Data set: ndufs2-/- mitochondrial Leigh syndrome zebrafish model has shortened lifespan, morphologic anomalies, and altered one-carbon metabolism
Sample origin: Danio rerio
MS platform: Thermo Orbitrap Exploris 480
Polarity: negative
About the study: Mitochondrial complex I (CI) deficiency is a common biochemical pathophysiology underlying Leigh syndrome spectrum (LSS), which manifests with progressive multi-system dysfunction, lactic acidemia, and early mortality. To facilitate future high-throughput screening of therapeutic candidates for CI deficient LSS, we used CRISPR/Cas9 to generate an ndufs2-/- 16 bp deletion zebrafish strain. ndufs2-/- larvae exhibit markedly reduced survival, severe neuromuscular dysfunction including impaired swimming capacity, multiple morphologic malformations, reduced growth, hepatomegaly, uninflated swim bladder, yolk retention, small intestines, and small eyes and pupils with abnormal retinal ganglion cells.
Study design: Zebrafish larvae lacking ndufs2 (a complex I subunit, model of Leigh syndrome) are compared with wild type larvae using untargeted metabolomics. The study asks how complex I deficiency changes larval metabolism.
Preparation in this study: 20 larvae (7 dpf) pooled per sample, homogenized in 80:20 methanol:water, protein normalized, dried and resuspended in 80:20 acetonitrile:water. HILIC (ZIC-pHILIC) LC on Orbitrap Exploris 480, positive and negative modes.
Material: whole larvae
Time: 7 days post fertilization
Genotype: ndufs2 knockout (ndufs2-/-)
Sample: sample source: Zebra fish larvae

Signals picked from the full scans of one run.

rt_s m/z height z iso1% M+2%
36 255.234 1.3e7 - - -
38 116.929 1.0e7 - - -
39 128.011 1.7e7 - - -
39 96.970 3.5e6 - - -
42 128.011 1.9e7 - - -
42 172.958 4.7e6 - - -
45 128.011 2.0e7 - - -
46 509.332 4.7e6 1 29 -
46 137.941 3.6e6 - - -
46 326.189 2.3e6 - - -
48 135.945 8.9e6 - - -
51 297.154 1.7e7 1 6 -
52 400.308 9.5e7 1 24 2
52 417.323 8.2e7 1 24 2
52 339.200 2.5e7 1 21 5
52 311.296 4.3e6 1 24 -
52 293.180 3.2e6 - - -
52 610.507 3.2e6 1 42 -
52 428.339 2.6e6 1 26 -
54 393.279 7.1e7 1 23 32
54 372.276 3.5e7 1 23 3
54 365.247 2.2e7 1 24 33
54 265.149 1.4e7 1 12 7
54 801.578 7.1e6 1 48 14
54 279.164 3.1e6 1 18 -
54 771.520 2.8e6 1 37 -
55 311.169 8.6e7 1 18 4
55 325.185 5.5e7 1 18 5
55 747.520 4.7e7 1 40 8
55 327.234 4.0e7 1 24 2
55 389.292 3.9e7 1 22 -
55 762.510 2.2e7 1 43 15
55 790.541 2.2e7 1 49 12
55 746.515 1.3e7 - - -
55 773.536 1.1e7 1 13 6
55 775.551 4.7e6 1 54 6
55 774.538 4.3e6 1 15 36
55 818.594 3.9e6 1 50 12
55 847.563 3.5e6 1 57 12
55 766.541 2.8e6 1 65 16
57 283.265 9.9e7 1 19 2
57 297.154 3.8e7 1 18 4
57 281.249 5.0e6 1 18 10
57 303.234 2.6e6 1 27 -
58 301.218 2.5e6 - - -
58 719.468 2.5e6 - - -
59 98.395 2.7e6 - - -
61 256.237 9.0e6 - - -
62 834.531 1.3e8 1 53 11
62 885.552 1.1e8 1 54 14
62 883.536 7.4e7 1 50 -
62 909.552 4.1e7 1 51 12
62 857.521 2.0e7 1 53 14
62 881.520 2.0e7 1 45 -
62 855.505 1.3e7 1 49 -
62 806.500 1.2e7 - - -
62 878.500 8.8e6 1 58 15
62 447.135 7.7e6 1 17 -
62 810.531 7.5e6 1 50 12
62 808.516 7.0e6 1 55 -
62 251.097 5.9e6 1 12 -
62 861.552 5.4e6 1 49 -
62 203.057 5.1e6 - - -
62 92.726 5.0e6 - - -
62 871.536 4.4e6 1 39 9
62 863.567 3.9e6 - - -
62 833.520 3.4e6 - - -
62 848.547 3.2e6 1 70 -
62 907.536 3.0e6 1 59 -
62 747.499 2.9e6 1 51 -
62 98.171 2.9e6 - - -
62 92.838 2.6e6 - - -
62 820.515 2.6e6 1 78 -
62 98.507 2.4e6 - - -
62 832.516 2.3e6 - - -
64 284.269 1.1e7 - - -
66 255.234 5.4e7 1 15 -
66 330.139 3.8e6 1 16 -
68 199.171 2.8e6 1 11 -
69 788.547 7.8e6 - - -
69 744.521 7.3e6 1 40 -
69 760.515 6.0e6 1 50 -
69 807.503 5.5e6 1 14 -
69 837.550 5.1e6 1 53 -
71 201.023 4.3e6 - - -
71 786.531 2.9e6 - - -
72 515.306 3.5e7 - - -
72 293.177 2.7e6 1 20 -
75 171.139 4.1e6 1 12 -
75 318.139 3.7e6 - - -
75 348.186 3.5e6 1 15 -
76 320.155 5.5e6 1 16 -
76 348.149 2.5e6 1 16 -
78 531.301 2.3e7 - - -
78 262.113 2.9e6 - - -
79 236.079 1.4e7 1 10 10
79 346.170 2.9e6 - - -
81 515.306 5.0e7 1 30 4
81 157.124 1.7e7 1 9 -
81 188.112 7.0e6 - - -
